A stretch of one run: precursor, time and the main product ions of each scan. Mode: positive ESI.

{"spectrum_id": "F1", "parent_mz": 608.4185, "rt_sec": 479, "peak_mz": [149.1300, 161.1344, 163.1471, 211.1496, 215.1781, 229.1904, 261.1844, 275.2023, 299.1451, 339.2635, 357.2781, 358.2807, 394.2637, 402.2603, 410.2576, 411.2664, 413.2365, 429.2310, 430.2317, 431.2469, 432.2433, 447.2409, 448.2486, 449.2560, 450.2563, 467.2676, 606.3846, 606.4327], "i": [7, 7, 6, 9, 6, 6, 6, 6, 5, 8, 100, 33, 6, 9, 5, 7, 5, 18, 5, 35, 12, 20, 7, 34, 7, 10, 6, 5]}

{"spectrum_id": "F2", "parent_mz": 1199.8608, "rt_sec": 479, "peak_mz": [413.2645, 414.2678, 415.2817, 416.2851, 417.2867, 433.2914, 805.5585, 807.5723, 808.5698], "i": [33, 11, 100, 26, 3, 10, 4, 14, 10]}

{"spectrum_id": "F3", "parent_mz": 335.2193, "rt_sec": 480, "peak_mz": [110.9753, 123.0643, 123.1151, 130.9996, 157.0949, 170.0457, 174.0922, 184.1354, 187.1453, 189.1217, 189.1628, 190.1275, 191.0974, 193.1095, 202.0824, 216.1656, 223.0995, 224.0697, 225.1584, 230.0494, 233.0888, 245.1281, 253.1097, 254.0954, 274.2605, 282.1140, 315.1898, 335.2196], "i": [12, 11, 11, 17, 12, 12, 11, 11, 17, 11, 12, 11, 13, 11, 12, 13, 11, 11, 15, 11, 12, 12, 11, 14, 11, 13, 13, 100]}

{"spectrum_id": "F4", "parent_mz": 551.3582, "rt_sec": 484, "peak_mz": [124.0736, 126.0926, 136.1129, 138.0889, 180.1016, 181.1061, 259.1809, 260.1818, 300.1825, 301.1898, 305.1859, 426.2720, 427.2738, 549.3201, 549.3379], "i": [3, 3, 21, 3, 100, 10, 25, 5, 5, 4, 7, 9, 4, 4, 4]}

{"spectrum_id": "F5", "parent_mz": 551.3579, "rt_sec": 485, "peak_mz": [124.0731, 126.0897, 136.1116, 180.1016, 181.1050, 259.1804, 260.1854, 261.1942, 301.1908, 305.1876, 426.2775, 427.2764, 549.3525], "i": [3, 3, 31, 100, 11, 16, 5, 5, 7, 8, 7, 3, 5]}

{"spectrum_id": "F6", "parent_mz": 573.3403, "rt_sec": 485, "peak_mz": [136.1130, 146.0557, 147.1179, 148.0727, 162.1135, 180.1077, 202.0834, 203.0879, 205.0783, 225.1674, 261.1797, 269.1589, 283.1774, 287.1389, 301.1441, 315.1697, 316.1697, 327.1686, 328.1734, 357.2755, 369.2370, 407.7935, 448.2563, 449.2689, 506.2777, 513.2515, 555.3723, 571.3669], "i": [7, 8, 16, 26, 14, 9, 100, 11, 8, 8, 9, 7, 10, 10, 7, 78, 11, 36, 9, 7, 8, 7, 10, 8, 9, 7, 7, 21]}

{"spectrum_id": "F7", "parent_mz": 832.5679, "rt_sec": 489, "peak_mz": [120.0842, 180.1002, 183.1441, 205.1581, 225.2181, 268.2657, 295.1202, 299.2568, 300.2626, 305.1880, 357.2847, 379.2240, 383.3324, 413.2556, 422.2652, 423.2716, 437.1918, 438.2001, 439.2820, 440.2768, 441.2759, 442.2852, 443.2791, 448.2542, 464.2320, 515.3431, 521.3423, 617.2072], "i": [6, 8, 6, 5, 6, 9, 5, 98, 24, 9, 10, 6, 6, 6, 20, 12, 12, 11, 5, 100, 38, 6, 14, 7, 6, 6, 7, 5]}

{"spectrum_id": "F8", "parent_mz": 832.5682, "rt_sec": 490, "peak_mz": [168.0998, 213.1710, 216.0641, 268.2620, 299.2581, 300.2609, 353.2121, 357.2784, 368.2241, 379.2222, 383.3298, 384.3317, 393.2523, 401.3363, 402.3418, 422.2632, 434.2421, 437.1942, 438.1991, 440.2762, 441.2758, 443.2774, 448.2460, 487.3501, 501.3708, 517.2878, 517.3449, 610.3572], "i": [6, 6, 9, 14, 100, 19, 6, 18, 6, 15, 11, 7, 7, 10, 8, 28, 6, 19, 14, 77, 33, 12, 6, 6, 6, 7, 8, 6]}

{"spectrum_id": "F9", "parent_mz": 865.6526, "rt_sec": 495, "peak_mz": [109.1110, 163.1479, 187.1484, 189.1631, 191.1794, 192.1828, 201.1647, 203.1791, 215.1795, 217.1979, 277.2159, 299.2599, 339.2690, 357.2778, 358.2768, 359.2890, 371.2633, 373.2824, 397.3470, 409.3468, 427.3634, 437.1952, 437.3412, 455.3492, 456.3521, 473.3567, 528.1604, 571.3160], "i": [8, 8, 14, 14, 54, 10, 9, 13, 10, 17, 8, 14, 10, 90, 27, 10, 11, 10, 11, 27, 16, 9, 22, 100, 25, 15, 9, 8]}

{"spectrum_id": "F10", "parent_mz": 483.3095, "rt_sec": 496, "peak_mz": [121.1051, 133.0992, 137.1339, 138.0978, 149.0972, 150.1011, 159.1189, 163.1471, 173.1346, 189.1674, 193.0973, 214.9840, 216.9805, 231.0286, 233.1643, 277.1111, 299.2541, 313.2444, 333.2407, 334.2440, 353.1915, 368.2618, 431.2488, 435.7921, 465.3329, 481.2665, 481.3124, 483.3048], "i": [9, 8, 8, 8, 37, 12, 9, 9, 11, 8, 9, 8, 10, 8, 9, 9, 11, 8, 55, 13, 11, 9, 11, 8, 8, 9, 9, 100]}

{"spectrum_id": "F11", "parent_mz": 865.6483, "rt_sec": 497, "peak_mz": [121.1048, 177.1635, 180.1035, 185.1226, 187.1471, 189.1661, 191.1800, 192.1805, 201.1652, 215.1814, 217.1986, 247.1662, 299.1431, 312.1672, 357.2790, 358.2840, 393.2484, 400.2466, 409.3454, 425.3490, 427.3494, 437.3403, 455.3520, 456.3580, 473.2946, 473.3694, 487.3283, 599.2973], "i": [16, 15, 16, 16, 15, 18, 16, 14, 18, 13, 13, 20, 17, 13, 100, 32, 14, 12, 12, 15, 13, 23, 64, 25, 17, 15, 14, 16]}

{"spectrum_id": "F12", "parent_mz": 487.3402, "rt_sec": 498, "peak_mz": [123.0820, 135.1165, 147.1134, 149.0927, 149.1354, 161.1329, 165.0913, 173.1308, 175.1488, 179.0761, 180.1057, 187.1489, 189.1643, 201.1245, 229.1207, 233.1540, 245.1534, 261.1821, 273.2167, 299.2585, 337.2652, 341.2070, 429.2065, 469.3373, 484.3052, 485.3153, 485.3291, 487.3362], "i": [9, 8, 9, 13, 9, 9, 15, 8, 9, 8, 8, 17, 9, 8, 8, 8, 8, 8, 9, 9, 8, 8, 10, 9, 9, 14, 10, 100]}

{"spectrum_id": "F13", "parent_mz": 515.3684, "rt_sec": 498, "peak_mz": [119.0918, 139.0795, 159.1186, 173.1307, 182.1020, 186.1421, 191.1055, 205.1516, 209.1147, 213.1325, 251.0222, 295.1470, 351.2372, 419.1298, 421.3190, 431.2508, 431.3107, 432.4084, 449.2509, 467.2674, 471.2729, 495.3418, 496.2966, 496.3471, 498.3536, 500.3334, 513.3520, 515.3681], "i": [16, 14, 16, 15, 9, 9, 17, 13, 10, 11, 14, 10, 10, 17, 9, 15, 10, 9, 12, 11, 10, 9, 10, 9, 22, 12, 54, 100]}

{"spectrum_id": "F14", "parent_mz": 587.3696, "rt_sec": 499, "peak_mz": [121.0995, 130.0539, 130.0900, 144.1027, 145.0367, 168.1034, 180.1036, 290.1665, 301.1552, 310.1765, 314.1816, 342.2519, 348.2423, 355.2108, 365.2715, 366.2174, 366.2678, 406.1512, 415.2804, 462.3120, 487.2473, 528.3979, 569.3568, 571.3512, 585.3032, 585.3110, 585.3889, 587.3685], "i": [13, 9, 10, 10, 8, 12, 11, 10, 10, 14, 9, 9, 9, 9, 22, 8, 9, 11, 9, 11, 10, 9, 9, 9, 10, 12, 11, 100]}

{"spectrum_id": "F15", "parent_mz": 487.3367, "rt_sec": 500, "peak_mz": [109.1122, 130.0741, 145.1042, 147.1138, 159.1195, 166.0879, 171.1103, 175.1403, 180.0974, 185.1330, 187.1477, 199.1466, 201.1611, 204.1842, 209.1280, 213.1593, 217.1586, 223.1583, 231.1417, 259.1512, 334.1741, 412.1978, 429.2120, 467.3365, 471.3030, 484.3089, 485.3220, 487.3339], "i": [9, 8, 12, 11, 13, 14, 11, 8, 10, 10, 11, 9, 9, 9, 10, 9, 11, 9, 11, 9, 9, 11, 10, 12, 16, 9, 26, 100]}

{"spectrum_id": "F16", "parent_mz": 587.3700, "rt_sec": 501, "peak_mz": [95.0865, 103.0401, 123.1155, 130.0859, 144.1010, 159.1169, 190.1631, 199.1592, 208.1506, 258.1467, 263.2385, 269.2341, 299.1361, 301.1561, 365.2648, 366.2740, 382.1916, 458.3269, 486.2886, 500.1983, 502.2571, 513.2874, 534.3668, 547.2282, 584.3817, 585.2975, 585.8195, 587.3681], "i": [19, 13, 22, 18, 17, 17, 15, 12, 15, 12, 14, 13, 15, 13, 35, 18, 12, 16, 15, 19, 12, 18, 12, 14, 17, 19, 13, 100]}

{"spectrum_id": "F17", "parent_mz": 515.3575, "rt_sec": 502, "peak_mz": [99.0432, 105.0682, 120.0822, 145.1041, 162.1102, 179.0921, 180.1042, 203.1398, 209.1194, 249.1893, 251.0085, 261.1449, 277.1765, 339.2210, 355.2387, 373.2587, 376.1712, 389.2290, 413.2289, 431.2565, 449.2555, 467.2637, 485.3634, 495.3513, 496.3413, 499.3389, 513.3484, 515.3649], "i": [10, 10, 7, 8, 17, 7, 11, 6, 9, 11, 9, 7, 9, 7, 7, 7, 7, 7, 15, 22, 13, 7, 6, 7, 11, 7, 42, 100]}

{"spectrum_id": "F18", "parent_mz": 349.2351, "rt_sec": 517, "peak_mz": [105.0702, 133.1021, 149.1046, 163.1513, 165.0328, 165.0885, 174.0160, 181.1204, 191.1414, 197.1393, 203.1418, 207.1353, 224.1381, 227.0526, 230.0946, 243.1366, 249.0762, 264.1382, 269.1037, 274.0067, 285.1741, 299.2371, 311.1849, 317.1553, 319.6909, 325.0939, 334.2177, 349.2353], "i": [11, 12, 12, 11, 11, 27, 11, 11, 11, 13, 12, 12, 15, 12, 12, 11, 11, 12, 11, 12, 11, 11, 12, 11, 11, 11, 11, 100]}

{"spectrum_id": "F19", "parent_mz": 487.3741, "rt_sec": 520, "peak_mz": [92.1061, 135.1196, 162.0909, 165.0893, 181.0618, 189.1285, 197.1368, 199.0641, 201.1664, 203.1819, 215.1743, 221.0830, 237.1613, 269.2216, 313.2720, 328.0760, 353.3046, 409.1766, 415.2968, 430.3314, 449.1999, 467.3032, 468.2356, 469.2364, 470.3572, 471.2752, 485.3514, 487.3740], "i": [4, 7, 5, 5, 7, 5, 5, 4, 8, 6, 5, 5, 5, 5, 5, 4, 5, 5, 5, 4, 4, 5, 5, 4, 5, 4, 12, 100]}

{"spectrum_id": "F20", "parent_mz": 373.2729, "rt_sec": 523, "peak_mz": [97.0646, 107.0851, 109.0647, 109.0998, 119.0859, 121.1014, 123.0449, 135.1171, 145.0996, 147.1177, 149.0969, 149.1333, 163.1080, 171.1152, 173.1300, 187.1083, 191.1447, 199.1478, 201.1292, 201.1613, 203.1812, 215.1794, 227.1783, 229.1921, 337.2535, 355.2626, 357.2788, 373.2774], "i": [81, 45, 100, 35, 51, 54, 32, 63, 34, 39, 66, 55, 41, 64, 65, 32, 33, 36, 33, 34, 33, 44, 36, 41, 68, 33, 62, 67]}

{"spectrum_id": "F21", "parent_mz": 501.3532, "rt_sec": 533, "peak_mz": [94.9314, 99.0789, 180.0989, 194.0721, 202.0120, 211.1449, 223.1586, 259.1744, 261.1850, 270.1203, 281.1973, 293.1442, 293.2067, 337.2775, 395.2323, 413.2331, 416.3314, 433.2577, 441.2184, 449.2489, 469.3672, 470.3793, 481.3175, 481.3689, 483.3422, 498.3570, 499.3745, 501.3553], "i": [2, 2, 3, 3, 3, 3, 2, 2, 2, 2, 2, 2, 2, 5, 2, 2, 2, 2, 2, 3, 2, 3, 2, 2, 3, 4, 38, 100]}

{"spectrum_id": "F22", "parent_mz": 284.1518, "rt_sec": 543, "peak_mz": [188.0836, 194.0847, 195.0907, 196.0994, 197.1059, 202.0979, 203.1080, 209.1059, 210.1147, 211.1191, 214.1021, 216.1146, 217.1205, 218.1264, 221.1103, 223.1057, 224.1306, 225.1355, 229.1219, 231.1364, 232.1426, 233.1356, 240.1313, 243.1372, 245.1363, 247.1313, 254.1398, 255.1449], "i": [5, 4, 11, 4, 4, 26, 9, 22, 31, 7, 5, 9, 30, 7, 8, 8, 75, 17, 6, 28, 4, 33, 4, 5, 12, 5, 100, 6]}

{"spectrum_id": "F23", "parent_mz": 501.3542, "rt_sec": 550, "peak_mz": [155.0091, 157.0972, 165.0918, 191.0728, 261.1486, 294.1785, 298.2845, 301.2178, 327.2902, 335.2513, 337.2711, 386.2196, 397.2380, 399.2662, 415.2505, 415.3231, 416.2466, 433.2610, 434.2695, 451.2705, 469.3669, 470.3778, 481.3634, 483.3053, 484.3451, 498.3604, 499.3701, 501.3532], "i": [4, 6, 5, 5, 5, 5, 5, 5, 11, 10, 10, 5, 9, 5, 18, 7, 5, 23, 5, 9, 10, 5, 8, 5, 5, 12, 74, 100]}

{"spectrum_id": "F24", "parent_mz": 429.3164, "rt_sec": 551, "peak_mz": [109.0997, 115.0362, 121.1006, 123.0790, 135.1155, 144.0855, 147.1192, 149.0958, 151.0737, 159.1211, 161.1365, 163.1486, 175.1167, 175.1499, 176.1544, 187.1464, 188.1541, 189.1272, 191.1091, 191.1759, 203.1401, 229.1902, 253.1962, 273.2209, 337.2028, 413.2187, 427.2903, 429.3153], "i": [18, 16, 10, 11, 10, 11, 10, 24, 25, 10, 17, 9, 9, 16, 12, 11, 12, 10, 12, 9, 10, 12, 10, 9, 9, 9, 13, 100]}

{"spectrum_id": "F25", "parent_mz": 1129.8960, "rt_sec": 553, "peak_mz": [195.1376, 323.2727, 341.2840, 342.2866, 359.2961, 360.2979], "i": [3, 4, 12, 3, 100, 26]}

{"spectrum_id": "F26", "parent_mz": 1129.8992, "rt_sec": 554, "peak_mz": [323.2732, 341.2839, 342.2867, 359.2955, 360.2979], "i": [4, 11, 3, 100, 22]}

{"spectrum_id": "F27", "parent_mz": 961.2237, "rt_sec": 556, "peak_mz": [149.1336, 163.1498, 177.1616, 181.1191, 195.1374, 223.1655, 263.1987, 323.2729, 341.2832, 357.2791, 359.2923, 360.2952, 361.2999, 398.2406, 399.2861, 415.2512, 433.1992, 433.2582, 457.3325, 557.9084, 605.3186, 737.0761, 755.5251, 756.5250, 757.5367, 773.5374, 774.5253, 791.5436], "i": [9, 18, 14, 11, 14, 13, 12, 9, 23, 17, 100, 24, 7, 9, 11, 17, 10, 11, 9, 8, 12, 10, 42, 18, 12, 24, 10, 9]}

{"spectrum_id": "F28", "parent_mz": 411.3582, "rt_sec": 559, "peak_mz": [107.0852, 109.0997, 121.0988, 145.0996, 149.0950, 149.1346, 150.0964, 151.0742, 156.0962, 160.0849, 161.1297, 162.0677, 171.1186, 175.1446, 187.1553, 189.1237, 190.1329, 191.1069, 205.1319, 257.1359, 279.1574, 286.1844, 299.2431, 327.2704, 345.2050, 363.2245, 373.3086, 409.3522], "i": [15, 12, 10, 8, 100, 11, 7, 44, 7, 9, 10, 8, 7, 8, 7, 15, 9, 8, 12, 8, 7, 7, 8, 7, 13, 7, 8, 11]}

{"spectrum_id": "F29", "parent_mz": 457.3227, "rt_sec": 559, "peak_mz": [105.0679, 109.1000, 123.1164, 135.1163, 137.0450, 137.1294, 149.1315, 155.0077, 161.1326, 163.1476, 165.0906, 175.1500, 179.0728, 185.1345, 189.1259, 189.1646, 213.1626, 215.1800, 255.2036, 257.1429, 271.2352, 287.2029, 308.1201, 313.2726, 397.2530, 409.4026, 433.2610, 455.3139], "i": [47, 61, 44, 55, 96, 85, 49, 46, 74, 53, 97, 58, 39, 50, 40, 51, 39, 58, 49, 49, 40, 45, 51, 40, 54, 40, 51, 100]}

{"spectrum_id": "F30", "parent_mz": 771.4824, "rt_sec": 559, "peak_mz": [180.0998, 209.1481, 249.1846, 301.1554, 341.2778, 357.2761, 359.2965, 360.2957, 375.2891, 397.2681, 398.2743, 399.2841, 399.3316, 413.2265, 414.2347, 415.2522, 418.2728, 419.2641, 431.2377, 432.2415, 442.2385, 445.3708, 479.3057, 520.3890, 593.8817, 756.5239, 769.5064, 771.4840], "i": [2, 2, 3, 2, 2, 3, 5, 3, 2, 7, 3, 8, 2, 2, 2, 3, 2, 2, 2, 3, 2, 3, 2, 2, 2, 2, 2, 100]}

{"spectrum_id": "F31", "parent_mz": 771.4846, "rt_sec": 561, "peak_mz": [339.2672, 357.2767, 358.2812, 359.2896, 375.2838, 397.2709, 398.2727, 399.2790, 413.2341, 431.2426, 449.2562, 771.4852], "i": [5, 8, 5, 5, 3, 100, 23, 5, 4, 4, 5, 54]}

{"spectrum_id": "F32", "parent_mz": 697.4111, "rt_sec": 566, "peak_mz": [93.0731, 105.0805, 122.0332, 171.1193, 319.2198, 323.1814, 323.2495, 328.6743, 341.2017, 375.2456, 401.2711, 431.2215, 433.1946, 434.0861, 434.1483, 449.2135, 449.2683, 511.4270, 595.3848, 611.3038, 625.5267, 639.4131, 640.4212, 641.4333, 693.4884, 694.4802, 695.4694, 697.4119], "i": [1, 1, 1, 1, 1, 2, 1, 1, 2, 1, 1, 1, 1, 1, 1, 1, 1, 1, 1, 1, 1, 4, 1, 1, 1, 2, 1, 100]}

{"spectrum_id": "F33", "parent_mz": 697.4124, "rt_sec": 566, "peak_mz": [121.0994, 170.0535, 183.0952, 200.0653, 246.1763, 259.1614, 287.1523, 319.2247, 324.2549, 341.1983, 357.2774, 358.2820, 359.2097, 389.2691, 397.2352, 401.2569, 415.2565, 417.2048, 433.1868, 492.2701, 611.3137, 639.4069, 640.4086, 678.4108, 693.4608, 694.4721, 695.4825, 697.4120], "i": [1, 1, 1, 1, 1, 1, 1, 1, 1, 1, 1, 1, 1, 1, 1, 1, 1, 1, 1, 1, 1, 3, 1, 1, 1, 1, 1, 100]}

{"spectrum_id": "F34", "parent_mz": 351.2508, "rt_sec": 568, "peak_mz": [105.0825, 119.0854, 121.1027, 124.0762, 133.1018, 138.0978, 142.9958, 149.1302, 180.0801, 183.0326, 185.0159, 187.1508, 211.0844, 221.9685, 223.1519, 233.0756, 245.1189, 246.1232, 262.0884, 291.1169, 293.2361, 317.2394, 332.2919, 334.3123, 335.3155, 349.2333, 349.2927, 351.2492], "i": [17, 18, 17, 23, 24, 17, 17, 40, 17, 21, 17, 18, 17, 17, 23, 24, 17, 18, 17, 18, 19, 17, 36, 45, 22, 24, 22, 100]}

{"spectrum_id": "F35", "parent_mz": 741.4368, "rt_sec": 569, "peak_mz": [103.0422, 151.0089, 157.0675, 161.1290, 170.0925, 180.1039, 203.1464, 204.1047, 236.1263, 237.2163, 285.2449, 297.2507, 319.0936, 319.2260, 343.2246, 351.2498, 358.2330, 359.2894, 371.2564, 414.2594, 427.2879, 457.2683, 472.3470, 683.4352, 724.5225, 738.4892, 739.5038, 741.4374], "i": [2, 2, 2, 2, 2, 2, 2, 2, 2, 2, 3, 2, 2, 3, 2, 3, 2, 2, 2, 2, 2, 2, 2, 4, 2, 3, 4, 100]}

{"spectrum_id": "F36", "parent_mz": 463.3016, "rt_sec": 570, "peak_mz": [123.1152, 137.1287, 149.0957, 149.1321, 150.1021, 151.0741, 152.0794, 165.0902, 166.0931, 171.0595, 177.0914, 186.0860, 191.1031, 199.0945, 203.1097, 215.0880, 243.1232, 281.1823, 311.1588, 313.1714, 313.6811, 323.2667, 335.1849, 337.1624, 433.2709, 445.5262, 461.3147, 463.3021], "i": [1, 1, 14, 1, 1, 2, 1, 1, 1, 1, 2, 2, 1, 1, 1, 1, 1, 1, 1, 1, 1, 1, 1, 2, 1, 1, 1, 100]}

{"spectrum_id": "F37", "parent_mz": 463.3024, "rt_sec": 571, "peak_mz": [107.0874, 127.0408, 133.0999, 137.0551, 149.0958, 149.1288, 150.1017, 151.0740, 153.0504, 156.0779, 159.1219, 165.0919, 166.0913, 173.1316, 186.0856, 186.1313, 187.1496, 189.1282, 191.1031, 215.0599, 215.1749, 243.1121, 336.1456, 337.1625, 343.2432, 377.1920, 421.2684, 463.3026], "i": [1, 1, 1, 2, 22, 1, 1, 2, 1, 2, 1, 3, 1, 1, 2, 1, 1, 2, 1, 1, 1, 2, 1, 3, 1, 1, 1, 100]}

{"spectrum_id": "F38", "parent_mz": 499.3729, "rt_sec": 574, "peak_mz": [98.9841, 121.0482, 155.0107, 156.0157, 157.0826, 181.0510, 191.1031, 247.1661, 255.2135, 295.1993, 335.3506, 336.2573, 337.2733, 397.2340, 399.2107, 413.2397, 415.2503, 433.2631, 434.2479, 449.2462, 451.2762, 469.3648, 481.3322, 482.3356, 485.3580, 496.3114, 497.3586, 499.3722], "i": [6, 4, 12, 5, 5, 4, 5, 5, 4, 4, 4, 6, 5, 7, 5, 9, 10, 13, 5, 5, 13, 13, 14, 10, 4, 5, 43, 100]}

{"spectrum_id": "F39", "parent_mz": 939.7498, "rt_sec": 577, "peak_mz": [339.2211, 340.2245, 357.2316, 358.2337, 375.2414, 639.4871, 640.4893, 641.4915], "i": [22, 4, 25, 4, 6, 100, 34, 7]}

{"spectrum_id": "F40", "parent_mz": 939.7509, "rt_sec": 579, "peak_mz": [339.2212, 340.2246, 357.2320, 358.2344, 375.2416, 639.4870, 640.4895, 641.4922], "i": [21, 4, 26, 5, 6, 100, 31, 7]}

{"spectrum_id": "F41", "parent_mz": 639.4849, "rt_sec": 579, "peak_mz": [321.2091, 322.2131, 323.2533, 337.2707, 339.2201, 340.2237, 341.2216, 357.2307, 358.2354, 375.2401, 376.2404, 639.4827], "i": [40, 7, 6, 7, 100, 27, 4, 94, 15, 22, 5, 19]}

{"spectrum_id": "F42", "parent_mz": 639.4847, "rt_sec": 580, "peak_mz": [321.2101, 322.2128, 323.2548, 337.2741, 338.2736, 339.2212, 340.2239, 341.2235, 357.2309, 358.2345, 375.2424, 376.2484, 639.4856], "i": [30, 5, 5, 11, 3, 100, 17, 5, 77, 17, 26, 5, 33]}

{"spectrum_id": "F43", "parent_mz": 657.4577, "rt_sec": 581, "peak_mz": [170.9950, 185.0105, 199.0263, 213.0412, 271.0847, 289.0929, 299.1159, 301.1116, 323.2541, 335.1627, 336.1746, 337.1814, 338.1849, 339.1811, 340.1834, 341.1774, 355.1909, 356.1948, 357.1929, 359.2559, 360.2585, 373.1909, 655.4511, 657.4542], "i": [5, 5, 3, 3, 7, 3, 9, 4, 12, 3, 5, 34, 7, 16, 4, 6, 26, 8, 8, 100, 17, 4, 3, 5]}

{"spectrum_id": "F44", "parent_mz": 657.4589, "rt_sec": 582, "peak_mz": [170.9956, 185.0110, 199.0252, 213.0412, 215.0574, 271.0833, 273.0814, 289.0915, 299.1150, 301.1095, 323.2560, 335.1627, 336.1776, 337.1805, 338.1839, 339.1817, 340.1833, 341.1766, 355.1919, 356.1954, 357.1925, 358.1951, 359.1888, 359.2552, 360.2583, 373.1911, 655.4489, 657.4552], "i": [7, 7, 6, 6, 6, 15, 5, 6, 15, 6, 13, 7, 9, 50, 12, 28, 6, 9, 49, 10, 11, 5, 4, 100, 18, 5, 5, 6]}

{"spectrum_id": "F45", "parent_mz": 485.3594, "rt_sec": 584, "peak_mz": [105.0705, 109.0633, 129.1069, 130.0582, 186.0648, 187.0706, 187.1457, 188.0696, 205.0936, 213.1640, 215.1633, 215.1867, 225.1616, 250.1456, 270.0778, 271.0829, 300.6783, 313.2677, 321.2128, 321.2758, 322.2808, 323.2841, 339.2223, 412.3195, 413.3628, 483.3057, 483.3385, 485.3587], "i": [1, 1, 1, 1, 2, 2, 1, 1, 1, 1, 1, 1, 1, 1, 1, 1, 1, 1, 1, 21, 5, 1, 2, 1, 1, 1, 2, 100]}

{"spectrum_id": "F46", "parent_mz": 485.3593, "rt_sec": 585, "peak_mz": [65.0168, 98.9759, 137.9482, 163.1477, 171.0803, 185.1373, 187.0705, 188.0712, 245.1469, 259.1807, 297.2301, 313.2777, 321.2758, 322.2785, 323.2891, 333.2096, 337.1862, 339.2208, 357.2337, 482.3196, 483.3295, 485.3587], "i": [1, 1, 1, 1, 1, 1, 1, 2, 1, 1, 1, 1, 26, 8, 1, 1, 1, 1, 1, 1, 2, 100]}

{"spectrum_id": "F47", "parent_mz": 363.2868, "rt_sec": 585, "peak_mz": [133.0628, 133.0978, 135.0464, 157.1249, 162.1159, 178.1252, 201.0885, 203.0845, 215.1029, 233.1145, 237.1200, 263.9541, 265.1948, 294.3129, 295.3177, 305.2322, 321.2063, 323.0520, 323.2506, 325.2078, 325.3634, 339.2199, 340.2246, 341.2512, 357.2269, 358.2321, 361.1924, 363.2885], "i": [8, 8, 8, 8, 9, 8, 12, 10, 9, 12, 8, 8, 8, 23, 11, 11, 44, 8, 31, 9, 10, 100, 23, 10, 25, 10, 13, 38]}

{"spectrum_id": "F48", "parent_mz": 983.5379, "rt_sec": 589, "peak_mz": [339.2196, 357.2301, 358.2346, 361.2155, 375.2484, 383.1880, 420.2373, 500.2519, 500.7517, 510.0869, 639.4787, 640.4901, 641.4844, 645.4995, 663.4104, 679.4074, 679.5108, 680.5176, 681.4405, 681.4979, 682.4315, 682.5085, 683.4502, 684.3911, 684.4547, 687.4282, 887.5067, 983.5369], "i": [2, 2, 1, 1, 1, 1, 1, 1, 1, 1, 3, 3, 1, 1, 1, 1, 3, 1, 2, 1, 1, 1, 5, 1, 3, 1, 1, 100]}

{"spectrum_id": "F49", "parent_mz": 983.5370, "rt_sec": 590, "peak_mz": [180.0971, 339.2240, 340.2207, 345.2309, 357.2298, 358.2372, 375.2366, 377.1794, 485.3539, 486.3500, 502.3714, 521.3141, 583.2324, 639.4824, 640.4901, 641.4805, 657.4749, 662.4561, 671.3793, 679.5134, 680.5101, 681.4491, 682.4265, 682.5009, 683.4518, 684.4459, 686.4717, 983.5397], "i": [2, 1, 2, 1, 2, 1, 1, 1, 1, 2, 1, 1, 1, 3, 1, 2, 1, 1, 1, 4, 2, 2, 2, 1, 5, 1, 1, 100]}

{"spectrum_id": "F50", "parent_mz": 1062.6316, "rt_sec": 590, "peak_mz": [91.0590, 151.0747, 180.1014, 293.2155, 337.2043, 357.2194, 358.2276, 444.3590, 454.1792, 463.2250, 464.0768, 481.2217, 538.7048, 553.2131, 581.2285, 589.3115, 602.4290, 605.4222, 639.4824, 640.4803, 671.6371, 759.5702, 760.5740, 761.4375, 764.4630, 769.4890, 1049.3068, 1062.6342], "i": [1, 2, 4, 2, 2, 2, 2, 2, 2, 2, 1, 1, 2, 2, 2, 2, 2, 1, 3, 4, 1, 3, 3, 2, 2, 2, 2, 100]}

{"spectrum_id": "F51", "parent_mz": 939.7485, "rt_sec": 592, "peak_mz": [337.2040, 338.2080, 339.2200, 343.2214, 344.2243, 355.2156, 356.2188, 357.2304, 358.2328, 373.2250, 374.2291, 375.2405, 635.4540, 636.4565, 637.4691, 638.4722, 639.4824, 640.4865, 641.4820], "i": [28, 6, 13, 34, 7, 29, 8, 18, 4, 12, 4, 7, 27, 26, 100, 49, 49, 18, 6]}

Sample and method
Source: Homo sapiens
Mass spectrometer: maXis
Material: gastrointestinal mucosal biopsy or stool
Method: aqueous extract, maXis
Study: Human dataset
